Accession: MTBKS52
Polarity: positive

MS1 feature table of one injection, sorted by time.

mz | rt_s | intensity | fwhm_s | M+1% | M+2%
184.058 | 126 | 4.6e1 | 4 | - | -
334.141 | 127 | 6.5e1 | 5 | - | -
113.967 | 127 | 5.8e1 | 19 | - | -
241.148 | 127 | 3.7e1 | 5 | - | -
334.146 | 127 | 8.0e1 | 3 | - | -
288.188 | 127 | 1.9e1 | 3 | - | -
464.052 | 129 | 7.5e1 | 7 | - | -
158.004 | 129 | 2.2e1 | 5 | - | -
166.086 | 129 | 2.2e1 | 4 | - | -
132.105 | 131 | 3.5e1 | 3 | - | -
574.093 | 131 | 2.5e1 | 3 | - | -
568.100 | 132 | 8.0e1 | 5 | - | -
304.143 | 133 | 1.9e1 | 4 | - | -
269.102 | 134 | 3.4e1 | 3 | - | -
186.957 | 134 | 2.6e1 | 11 | - | -
291.068 | 135 | 2.1e1 | 4 | - | -
166.085 | 135 | 2.7e1 | 3 | - | -
160.076 | 135 | 1.6e1 | 5 | - | -
351.087 | 136 | 6.5e1 | 3 | - | -
151.098 | 136 | 1.9e1 | 3 | - | -
296.111 | 136 | 3.8e1 | 5 | - | -
120.082 | 137 | 2.1e1 | 7 | - | -
347.182 | 139 | 2.6e1 | 4 | - | -
189.116 | 139 | 7.2e1 | 5 | - | -
128.955 | 139 | 3.9e1 | 16 | - | -
286.129 | 140 | 5.1e1 | 5 | - | -
283.118 | 140 | 7.4e1 | 5 | - | -
141.963 | 141 | 4.1e1 | 6 | - | -
127.074 | 142 | 1.6e1 | 3 | - | -
162.021 | 143 | 2.9e1 | 7 | - | -
275.092 | 143 | 2.8e1 | 3 | - | -
166.090 | 143 | 2.6e1 | 9 | - | -
317.165 | 143 | 1.7e1 | 4 | - | -
215.131 | 143 | 4.0e1 | 4 | - | -
217.148 | 144 | 7.7e1 | 4 | - | -
179.045 | 144 | 6.4e1 | 9 | - | -
158.003 | 144 | 3.3e1 | 10 | - | -
328.176 | 145 | 3.0e1 | 3 | - | -
535.097 | 145 | 2.2e1 | 6 | - | -
121.087 | 145 | 1.6e1 | 4 | - | -
169.049 | 147 | 6.7e1 | 4 | - | -
141.963 | 147 | 4.5e1 | 9 | - | -
187.057 | 147 | 4.3e1 | 4 | - | -
281.099 | 147 | 2.6e1 | 3 | - | -
111.021 | 147 | 1.7e1 | 4 | - | -
138.053 | 147 | 1.5e1 | 5 | - | -
141.959 | 149 | 3.8e1 | 9 | - | -
219.960 | 150 | 3.0e1 | 4 | - | -
116.072 | 150 | 2.6e1 | 5 | - | -
247.957 | 150 | 2.2e1 | 2 | - | -
279.089 | 151 | 4.8e1 | 3 | - | -
180.085 | 151 | 2.6e1 | 4 | - | -
149.063 | 153 | 6.8e1 | 3 | - | -
103.058 | 153 | 6.1e1 | 3 | - | -
107.053 | 153 | 3.2e1 | 4 | - | -
453.141 | 153 | 2.3e1 | 4 | - | -
522.221 | 154 | 3.7e1 | 3 | - | -
137.061 | 155 | 7.9e1 | 3 | - | -
379.137 | 155 | 3.5e1 | 3 | - | -
362.171 | 156 | 2.3e1 | 4 | - | -
186.954 | 156 | 2.3e1 | 6 | - | -
311.107 | 156 | 6.7e1 | 3 | - | -
206.044 | 156 | 4.8e1 | 3 | - | -
746.322 | 156 | 2.9e1 | 5 | - | -
141.960 | 157 | 4.1e1 | 9 | - | -
452.140 | 157 | 3.9e1 | 3 | - | -
404.125 | 158 | 7.8e1 | 2 | - | -
332.164 | 158 | 3.5e1 | 4 | - | -
158.005 | 158 | 2.4e1 | 7 | - | -
155.033 | 158 | 4.8e1 | 3 | - | -
137.024 | 159 | 3.2e1 | 3 | - | -
157.132 | 159 | 2.5e1 | 2 | - | -
195.117 | 159 | 3.6e1 | 3 | - | -
274.165 | 159 | 2.3e1 | 3 | - | -
139.038 | 160 | 1.9e1 | 4 | - | -
441.124 | 162 | 4.7e1 | 3 | - | -
242.094 | 162 | 5.5e1 | 2 | - | -
309.075 | 163 | 2.5e1 | 4 | - | -
201.117 | 164 | 3.3e1 | 2 | - | -
132.101 | 164 | 2.0e1 | 3 | - | -
331.188 | 164 | 2.0e1 | 4 | - | -
114.972 | 164 | 1.5e1 | 9 | - | -
173.131 | 164 | 3.7e1 | 4 | - | -
279.116 | 165 | 5.7e1 | 4 | - | -
177.051 | 165 | 2.4e1 | 3 | - | -
516.184 | 165 | 2.1e1 | 4 | - | -
158.079 | 166 | 2.4e1 | 6 | - | -
143.124 | 166 | 1.8e1 | 4 | - | -
120.082 | 166 | 1.6e1 | 5 | - | -
158.961 | 167 | 7.7e1 | 33 | - | -
159.027 | 167 | 6.4e1 | 3 | - | -
274.164 | 167 | 3.2e1 | 3 | - | -
346.182 | 170 | 2.2e1 | 4 | - | -
159.030 | 170 | 6.0e1 | 4 | - | -
132.104 | 171 | 3.8e1 | 4 | - | -
254.079 | 171 | 2.9e1 | 3 | - | -
204.137 | 171 | 2.4e1 | 2 | - | -
158.963 | 173 | 6.3e1 | 6 | - | -
158.004 | 174 | 3.4e1 | 4 | - | -
360.193 | 174 | 3.3e1 | 4 | - | -
363.141 | 174 | 2.9e1 | 4 | - | -
186.953 | 174 | 2.4e1 | 6 | - | -
235.137 | 174 | 7.0e1 | 2 | - | -
114.971 | 175 | 1.5e1 | 4 | - | -
141.959 | 175 | 3.6e1 | 17 | - | -
135.104 | 175 | 3.0e1 | 3 | - | -
243.126 | 176 | 5.9e1 | 3 | - | -
168.062 | 176 | 3.0e1 | 3 | - | -
229.148 | 177 | 4.6e1 | 9 | - | -
186.955 | 177 | 2.3e1 | 7 | - | -
332.197 | 177 | 4.4e1 | 3 | - | -
130.969 | 178 | 4.9e1 | 64 | - | -
113.967 | 179 | 6.6e1 | 77 | - | -
128.953 | 179 | 4.4e1 | 18 | - | -
235.051 | 179 | 3.1e1 | 3 | - | -
111.022 | 179 | 1.9e1 | 13 | - | -
130.012 | 181 | 1.5e1 | 9 | - | -
141.963 | 181 | 3.6e1 | 12 | - | -
373.214 | 182 | 3.6e1 | 3 | - | -
146.057 | 182 | 1.7e1 | 3 | - | -
302.200 | 183 | 4.6e1 | 3 | - | -
501.094 | 183 | 3.8e1 | 3 | - | -
206.041 | 184 | 4.2e1 | 3 | - | -
450.126 | 185 | 8.5e1 | 5 | - | -
253.111 | 186 | 5.2e1 | 4 | - | -
114.976 | 186 | 1.7e1 | 5 | - | -
116.073 | 186 | 1.6e1 | 5 | - | -
141.959 | 187 | 3.6e1 | 5 | - | -
757.118 | 187 | 3.1e1 | 2 | - | -
379.120 | 188 | 2.4e1 | 3 | - | -
111.019 | 189 | 2.2e1 | 5 | - | -
700.088 | 189 | 5.6e1 | 4 | - | -
158.002 | 189 | 3.7e1 | 23 | - | -
288.183 | 190 | 1.7e1 | 4 | - | -
623.163 | 191 | 7.1e1 | 2 | - | -
186.953 | 192 | 2.1e1 | 5 | - | -
146.061 | 192 | 6.1e1 | 3 | - | -
414.116 | 192 | 2.9e1 | 3 | - | -
303.131 | 192 | 1.7e1 | 3 | - | -
484.012 | 193 | 2.9e1 | 3 | - | -
420.122 | 194 | 5.1e1 | 2 | - | -
295.153 | 194 | 5.2e1 | 3 | - | -
599.116 | 195 | 4.1e1 | 4 | - | -
115.079 | 195 | 3.6e1 | 2 | - | -
727.151 | 197 | 2.9e1 | 4 | - | -
420.118 | 198 | 7.2e1 | 3 | - | -
130.970 | 198 | 5.2e1 | 10 | - | -
186.952 | 198 | 2.4e1 | 3 | - | -
374.207 | 198 | 4.1e1 | 3 | - | -
222.111 | 199 | 6.2e1 | 5 | - | -
130.016 | 199 | 1.5e1 | 6 | - | -
419.093 | 199 | 5.8e1 | 3 | - | -
171.063 | 199 | 5.7e1 | 3 | - | -
141.961 | 199 | 3.5e1 | 5 | - | -
111.022 | 199 | 1.9e1 | 17 | - | -
265.145 | 200 | 6.2e1 | 3 | - | -
191.135 | 201 | 2.1e1 | 2 | - | -
232.171 | 201 | 5.1e1 | 2 | - | -
417.208 | 201 | 1.6e1 | 3 | - | -
145.084 | 202 | 3.5e1 | 3 | - | -
917.146 | 202 | 2.7e1 | 3 | - | -
743.139 | 203 | 3.2e1 | 6 | - | -
370.184 | 203 | 1.9e1 | 2 | - | -
130.011 | 203 | 1.8e1 | 3 | - | -
259.104 | 204 | 2.7e1 | 11 | - | -
599.116 | 204 | 6.8e1 | 4 | - | -
147.044 | 205 | 4.3e1 | 5 | - | -
341.114 | 205 | 2.3e1 | 6 | - | -
158.961 | 207 | 8.0e1 | 50 | - | -
130.967 | 207 | 4.3e1 | 7 | - | -
186.954 | 210 | 2.7e1 | 5 | - | -
612.127 | 210 | 4.5e1 | 5 | - | -
344.166 | 210 | 3.3e1 | 5 | - | -
158.003 | 211 | 3.8e1 | 16 | - | -
457.080 | 213 | 8.2e1 | 5 | - | -
117.092 | 213 | 3.5e1 | 4 | - | -
594.755 | 213 | 6.2e1 | 3 | 77 | -
363.084 | 213 | 5.1e1 | 3 | - | -
530.217 | 213 | 2.2e1 | 3 | - | -
127.075 | 214 | 4.1e1 | 3 | - | -
295.114 | 215 | 8.6e1 | 3 | - | -
293.104 | 215 | 5.6e1 | 3 | - | -
619.059 | 216 | 2.9e1 | 4 | - | -
1164.173 | 216 | 5.6e1 | 3 | - | -
924.051 | 216 | 1.5e1 | 4 | - | -
614.088 | 217 | 5.3e1 | 4 | - | -
427.132 | 217 | 7.0e1 | 2 | - | -
496.256 | 217 | 3.5e1 | 4 | - | -
605.060 | 217 | 2.1e1 | 3 | - | -
309.129 | 218 | 1.6e1 | 5 | - | -
382.224 | 219 | 2.4e1 | 4 | - | -
727.145 | 219 | 7.4e1 | 4 | - | -
444.189 | 220 | 4.5e1 | 3 | - | -
963.138 | 220 | 1.8e1 | 3 | - | -
449.078 | 220 | 7.5e1 | 3 | 24 | -
729.149 | 220 | 1.5e1 | 2 | - | -
191.141 | 221 | 4.4e1 | 3 | - | -
452.133 | 221 | 6.7e1 | 3 | - | -
147.045 | 222 | 4.6e1 | 3 | - | -
774.140 | 222 | 3.2e1 | 4 | - | -
773.153 | 223 | 7.6e1 | 3 | - | -
621.163 | 223 | 3.2e1 | 3 | - | -
130.012 | 225 | 1.6e1 | 11 | - | -
667.788 | 226 | 5.3e1 | 4 | - | -
141.958 | 226 | 3.5e1 | 8 | - | -
186.953 | 226 | 3.0e1 | 2 | - | -
745.154 | 226 | 1.7e1 | 3 | - | -
452.146 | 227 | 7.5e1 | 4 | - | -
876.124 | 227 | 2.0e1 | 2 | - | -
1163.178 | 228 | 7.8e1 | 5 | - | -
564.099 | 228 | 6.9e1 | 4 | - | -
461.079 | 228 | 3.1e1 | 4 | - | -
619.057 | 228 | 2.4e1 | 3 | 46 | -
609.551 | 228 | 2.2e1 | 5 | - | -
586.241 | 228 | 2.1e1 | 4 | - | -
1199.125 | 228 | 1.8e1 | 4 | - | -
1215.085 | 229 | 8.6e1 | 4 | 44 | -
558.212 | 229 | 1.7e1 | 3 | - | -
597.106 | 229 | 5.5e1 | 6 | - | -
207.062 | 229 | 1.9e1 | 5 | - | -
141.962 | 230 | 3.0e1 | 3 | - | -
603.084 | 231 | 8.6e1 | 4 | - | -
605.059 | 231 | 2.0e1 | 7 | - | -
608.060 | 232 | 8.2e1 | 5 | - | -
1183.144 | 232 | 3.7e1 | 3 | 84 | -
636.025 | 232 | 2.5e1 | 6 | - | -
599.055 | 232 | 1.6e1 | 4 | - | -
600.065 | 232 | 4.4e1 | 3 | - | -
599.561 | 232 | 2.7e1 | 4 | - | -
1185.118 | 233 | 2.9e1 | 4 | - | -
423.143 | 233 | 2.5e1 | 4 | - | -
568.261 | 234 | 4.1e1 | 4 | - | -
186.954 | 235 | 1.6e1 | 4 | - | -
385.103 | 235 | 7.9e1 | 3 | - | -
611.690 | 235 | 5.2e1 | 3 | - | -
1885.179 | 235 | 4.7e1 | 3 | - | -
649.064 | 235 | 4.7e1 | 5 | - | -
411.165 | 235 | 3.3e1 | 3 | - | -
1244.167 | 235 | 2.7e1 | 3 | - | -
628.114 | 235 | 2.0e1 | 3 | - | -
633.094 | 236 | 7.7e1 | 4 | - | -
1245.160 | 236 | 4.4e1 | 2 | - | -
617.061 | 236 | 3.6e1 | 4 | - | -
447.064 | 236 | 4.9e1 | 3 | 46 | -
667.026 | 236 | 4.8e1 | 6 | - | -
544.995 | 236 | 3.3e1 | 5 | - | -
333.027 | 236 | 2.8e1 | 4 | - | -
634.089 | 236 | 2.6e1 | 2 | - | -
349.124 | 236 | 2.1e1 | 3 | - | -
662.008 | 236 | 1.6e1 | 4 | - | -
436.153 | 237 | 2.0e1 | 3 | - | -
787.143 | 238 | 4.7e1 | 4 | - | -
788.126 | 238 | 3.0e1 | 3 | - | -
640.229 | 238 | 8.2e1 | 6 | - | -
728.151 | 238 | 3.6e1 | 4 | - | -
128.955 | 238 | 3.2e1 | 5 | - | -
177.051 | 238 | 2.8e1 | 4 | - | -
552.255 | 239 | 4.3e1 | 3 | - | -
175.146 | 239 | 4.5e1 | 5 | - | -
632.251 | 240 | 3.2e1 | 4 | - | -
186.955 | 240 | 2.1e1 | 5 | - | -
102.017 | 240 | 1.6e1 | 24 | - | -
411.174 | 241 | 4.8e1 | 3 | - | -
113.967 | 241 | 4.2e1 | 20 | - | -
263.130 | 241 | 3.3e1 | 3 | - | -
416.203 | 242 | 4.9e1 | 3 | - | -
127.079 | 242 | 3.9e1 | 3 | - | -
133.101 | 242 | 1.9e1 | 2 | - | -
158.959 | 242 | 7.1e1 | 16 | - | -
158.001 | 242 | 2.5e1 | 3 | - | -
587.088 | 243 | 8.7e1 | 3 | - | -
452.193 | 243 | 8.4e1 | 3 | - | -
453.202 | 243 | 3.1e1 | 2 | - | -
1183.105 | 244 | 7.7e1 | 2 | 43 | -
567.306 | 244 | 7.5e1 | 3 | - | -
592.068 | 244 | 4.9e1 | 3 | - | -
664.014 | 244 | 3.9e1 | 4 | - | -
310.021 | 244 | 2.2e1 | 4 | - | -
619.021 | 245 | 3.4e1 | 4 | - | -
503.155 | 245 | 4.9e1 | 3 | - | -
151.038 | 247 | 6.1e1 | 3 | - | -
447.062 | 247 | 5.1e1 | 3 | - | -
159.100 | 248 | 7.3e1 | 2 | - | -
691.595 | 249 | 3.5e1 | 4 | - | -
335.113 | 249 | 2.0e1 | 3 | - | -
533.133 | 249 | 1.6e1 | 4 | - | -
618.016 | 249 | 8.1e1 | 4 | - | -
619.027 | 249 | 7.1e1 | 3 | - | -
773.123 | 249 | 5.1e1 | 3 | - | -
603.058 | 249 | 4.8e1 | 3 | - | -
1151.174 | 250 | 6.2e1 | 3 | 74 | 68
591.570 | 250 | 4.5e1 | 3 | - | -
1746.189 | 250 | 4.2e1 | 3 | - | -
584.073 | 250 | 3.3e1 | 3 | - | -
659.047 | 250 | 2.5e1 | 3 | - | -
553.216 | 250 | 1.8e1 | 4 | - | -
141.055 | 250 | 1.7e1 | 3 | - | -
592.058 | 250 | 8.4e1 | 4 | 51 | -
445.086 | 250 | 5.0e1 | 2 | - | -
567.936 | 250 | 4.2e1 | 4 | - | -
310.021 | 250 | 3.3e1 | 4 | - | -
1167.142 | 250 | 2.5e1 | 4 | - | -
593.080 | 251 | 6.4e1 | 4 | - | -
330.532 | 251 | 2.8e1 | 5 | - | -
181.045 | 252 | 7.6e1 | 2 | - | -
375.111 | 252 | 1.6e1 | 6 | - | -
612.124 | 253 | 3.6e1 | 3 | - | -
158.002 | 253 | 2.5e1 | 6 | - | -
330.222 | 254 | 3.8e1 | 2 | - | -
581.111 | 254 | 2.4e1 | 6 | - | -
113.969 | 255 | 4.9e1 | 9 | - | -
169.048 | 255 | 2.7e1 | 2 | - | -
102.020 | 255 | 1.5e1 | 6 | - | -
651.041 | 257 | 6.2e1 | 6 | - | -
595.690 | 257 | 7.4e1 | 3 | - | -
650.024 | 257 | 6.0e1 | 4 | - | -
1837.212 | 257 | 5.9e1 | 3 | - | -
1245.127 | 257 | 5.8e1 | 4 | - | -
651.030 | 257 | 5.2e1 | 4 | - | -
1060.422 | 258 | 6.0e1 | 2 | - | -
633.060 | 258 | 5.1e1 | 5 | - | -
1130.278 | 258 | 2.6e1 | 2 | - | -
325.029 | 258 | 2.5e1 | 4 | - | -
536.186 | 258 | 8.5e1 | 2 | 36 | -
578.117 | 259 | 2.4e1 | 2 | - | -
694.024 | 259 | 1.7e1 | 3 | - | -
817.148 | 260 | 4.5e1 | 3 | - | -
141.960 | 260 | 3.2e1 | 19 | - | -
111.987 | 260 | 1.8e1 | 4 | - | -
111.022 | 261 | 3.5e1 | 13 | - | -
579.131 | 261 | 5.0e1 | 3 | - | -
102.016 | 262 | 1.6e1 | 4 | - | -
105.036 | 263 | 8.5e1 | 3 | - | -
811.046 | 263 | 8.0e1 | 2 | - | -
518.179 | 263 | 7.3e1 | 2 | - | -
395.071 | 263 | 7.3e1 | 3 | - | -
810.040 | 263 | 7.1e1 | 3 | - | -
536.192 | 263 | 7.1e1 | 3 | - | -
755.120 | 263 | 6.4e1 | 3 | - | -
1513.229 | 263 | 6.3e1 | 2 | - | -
1567.154 | 263 | 3.3e1 | 2 | - | -
665.049 | 263 | 3.1e1 | 5 | - | -
771.143 | 264 | 6.6e1 | 4 | - | -
542.161 | 264 | 3.2e1 | 3 | - | -
143.109 | 264 | 2.9e1 | 3 | - | -
1573.250 | 265 | 6.5e1 | 2 | - | -
841.043 | 265 | 5.1e1 | 5 | 44 | -
647.100 | 265 | 8.6e1 | 5 | - | -
801.117 | 265 | 6.9e1 | 3 | 49 | -
373.225 | 265 | 4.0e1 | 3 | - | -
1465.152 | 265 | 3.9e1 | 3 | 77 | -
219.095 | 266 | 7.0e1 | 4 | - | -
785.114 | 266 | 6.0e1 | 4 | - | -
663.065 | 266 | 4.3e1 | 4 | - | -
1305.143 | 266 | 4.0e1 | 2 | - | -
559.013 | 266 | 2.9e1 | 3 | - | -
603.271 | 266 | 1.8e1 | 2 | - | -
752.624 | 267 | 2.0e1 | 2 | - | -
804.355 | 268 | 6.3e1 | 3 | - | -
468.199 | 268 | 7.5e1 | 3 | - | -
611.112 | 269 | 8.0e1 | 12 | 44 | -
737.339 | 269 | 6.4e1 | 2 | - | -
577.102 | 269 | 5.8e1 | 4 | - | -
593.096 | 269 | 5.7e1 | 4 | - | -
736.678 | 269 | 8.1e1 | 3 | - | -
479.175 | 269 | 1.6e1 | 4 | - | -
496.188 | 270 | 6.9e1 | 4 | - | -
802.157 | 270 | 8.0e1 | 3 | - | -
515.208 | 270 | 4.6e1 | 4 | - | -
577.114 | 271 | 7.2e1 | 5 | - | -
128.952 | 271 | 3.8e1 | 12 | - | -
186.953 | 271 | 2.3e1 | 3 | - | -
715.075 | 271 | 7.6e1 | 3 | - | -
374.204 | 271 | 5.1e1 | 4 | - | -
597.128 | 271 | 4.8e1 | 5 | - | -
113.967 | 273 | 5.6e1 | 26 | - | -
111.984 | 273 | 1.6e1 | 7 | - | -
756.250 | 275 | 2.9e1 | 7 | - | -
102.020 | 276 | 1.6e1 | 7 | - | -
461.734 | 277 | 5.7e1 | 5 | - | -
186.953 | 277 | 3.0e1 | 5 | - | -
370.225 | 278 | 7.2e1 | 4 | - | -
141.960 | 278 | 3.6e1 | 31 | - | -
356.203 | 278 | 3.5e1 | 3 | - | -
554.182 | 278 | 4.2e1 | 4 | - | -
163.134 | 278 | 3.9e1 | 3 | - | -
539.193 | 279 | 6.6e1 | 5 | - | -
143.110 | 279 | 1.9e1 | 5 | - | -
137.060 | 280 | 6.9e1 | 3 | - | -
521.151 | 280 | 5.0e1 | 5 | - | -
607.126 | 280 | 3.4e1 | 5 | - | -
161.059 | 280 | 2.0e1 | 3 | - | -
342.117 | 280 | 5.7e1 | 4 | - | -
531.200 | 280 | 2.6e1 | 3 | - | -
540.204 | 281 | 7.1e1 | 5 | - | -
289.977 | 281 | 4.5e1 | 4 | - | -
667.127 | 281 | 3.9e1 | 3 | - | -
522.175 | 281 | 2.1e1 | 3 | - | -
344.228 | 282 | 3.0e1 | 4 | - | -
111.021 | 283 | 3.0e1 | 19 | - | -
